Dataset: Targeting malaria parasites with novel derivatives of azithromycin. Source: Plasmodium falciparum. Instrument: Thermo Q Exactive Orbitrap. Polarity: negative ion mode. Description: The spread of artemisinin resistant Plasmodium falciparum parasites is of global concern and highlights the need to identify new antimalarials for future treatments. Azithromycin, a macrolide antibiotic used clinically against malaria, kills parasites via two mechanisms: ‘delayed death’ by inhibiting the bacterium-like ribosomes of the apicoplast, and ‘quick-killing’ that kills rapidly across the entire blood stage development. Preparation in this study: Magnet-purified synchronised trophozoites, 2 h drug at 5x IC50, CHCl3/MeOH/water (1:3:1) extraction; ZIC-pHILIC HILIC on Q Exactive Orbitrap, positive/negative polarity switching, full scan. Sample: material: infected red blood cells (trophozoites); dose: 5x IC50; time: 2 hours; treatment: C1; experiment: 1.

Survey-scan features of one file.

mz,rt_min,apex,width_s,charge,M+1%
767.487,3.59,1.4e6,14,1,53
733.502,3.59,6.9e5,13,1,39
403.753,3.59,5.6e5,13,2,67
699.496,3.59,5.1e5,15,1,53
674.484,3.59,4.7e5,14,-,-
831.501,3.59,3.4e5,13,-,-
796.521,3.61,2.0e6,14,-,-
743.487,3.61,1.5e6,13,1,41
832.512,3.61,1.1e6,13,-,-
823.548,3.61,6.8e5,12,1,61
417.768,3.61,3.9e5,11,2,76
826.521,3.61,3.0e5,12,-,-
810.529,3.62,1.1e7,12,1,46
808.514,3.62,5.1e6,12,1,52
834.529,3.62,3.7e6,11,1,73
392.761,3.62,1.8e6,11,1,41
806.498,3.62,1.3e6,13,1,49
863.564,3.62,1.3e6,11,-,-
885.549,3.62,1.0e6,11,1,58
671.466,3.62,6.4e5,11,1,51
883.535,3.62,6.4e5,11,1,48
90.061,3.62,5.1e5,12,-,-
800.552,3.62,4.5e5,13,-,-
405.767,3.62,3.8e5,11,2,51
786.529,3.64,1.2e7,11,1,48
760.514,3.64,3.2e6,12,1,58
836.542,3.64,2.7e6,12,1,45
861.550,3.64,2.0e6,11,1,54
404.761,3.64,1.4e6,13,2,48
833.517,3.64,1.1e6,11,-,-
465.305,3.64,7.2e5,13,1,38
391.753,3.64,6.5e5,11,2,51
87.395,3.64,5.8e5,11,-,-
416.761,3.64,5.3e5,9,-,-
857.518,3.64,4.4e5,15,1,72
390.745,3.64,3.7e5,12,-,-
788.543,3.65,5.6e6,11,1,41
784.513,3.65,5.0e6,13,1,47
782.498,3.65,2.4e6,12,1,51
758.498,3.65,1.7e6,12,-,-
673.482,3.65,1.0e6,13,-,-
859.533,3.65,8.2e5,11,1,51
780.481,3.65,5.8e5,10,1,59
87.506,3.65,3.1e5,11,-,-
393.263,3.67,8.7e5,13,1,41
864.568,3.67,5.4e5,13,-,-
379.753,3.67,4.5e5,9,2,52
265.148,3.68,4.3e5,12,-,-
285.223,3.70,3.0e5,11,-,-
298.943,3.73,9.8e5,11,-,-
661.506,3.73,3.5e5,12,1,46
305.249,3.73,3.1e5,17,-,-
281.249,3.75,1.3e7,17,1,19
511.304,3.75,1.5e6,17,1,27
762.509,3.75,7.4e5,26,1,46
509.289,3.75,7.4e5,17,1,34
250.145,3.75,6.5e5,17,1,8
663.521,3.75,5.4e5,14,1,41
303.233,3.75,5.3e5,18,-,-
279.233,3.76,2.6e6,16,-,-
764.520,3.76,1.5e6,27,1,53
712.294,3.76,4.1e5,12,1,35
637.504,3.76,3.6e5,18,1,38
740.326,3.76,3.2e5,13,1,36
684.263,3.76,3.1e5,12,-,-
269.249,3.78,1.1e6,25,-,-
713.483,3.78,5.1e5,10,-,-
870.586,3.79,5.3e5,31,-,-
329.249,3.79,3.0e5,14,-,-
742.540,3.81,1.4e6,60,-,-
744.552,3.81,4.3e5,17,-,-
277.217,3.81,4.2e5,17,-,-
280.236,3.82,5.3e5,17,-,-
866.556,3.82,3.3e5,19,1,64
483.273,3.84,1.4e6,16,1,28
844.569,3.84,1.3e6,20,1,55
736.491,3.84,1.2e6,28,-,-
253.218,3.84,9.4e5,16,1,20
849.606,3.84,8.9e5,59,-,-
868.571,3.84,7.4e5,43,1,52
241.218,3.84,6.9e5,25,1,13
267.233,3.84,3.5e5,17,-,-
846.586,3.85,1.9e6,60,-,-
766.534,3.85,1.2e6,56,-,-
817.544,3.85,3.2e5,12,-,-
213.186,3.87,3.3e5,10,-,-
311.296,3.88,9.5e5,26,-,-
840.540,3.88,4.4e5,28,1,55
241.145,3.88,3.2e5,9,-,-
293.176,3.90,1.1e7,12,1,19
847.590,3.90,1.0e6,57,-,-
236.105,3.90,6.3e5,12,-,-
820.571,3.91,1.1e7,58,1,49
818.556,3.91,4.1e6,54,1,48
848.601,3.91,1.8e6,63,-,-
842.555,3.91,1.3e6,51,1,52
794.555,3.91,1.1e6,55,-,-
221.155,3.91,7.0e5,9,-,-
91.177,3.91,5.7e5,58,-,-
297.244,3.91,5.3e5,20,-,-
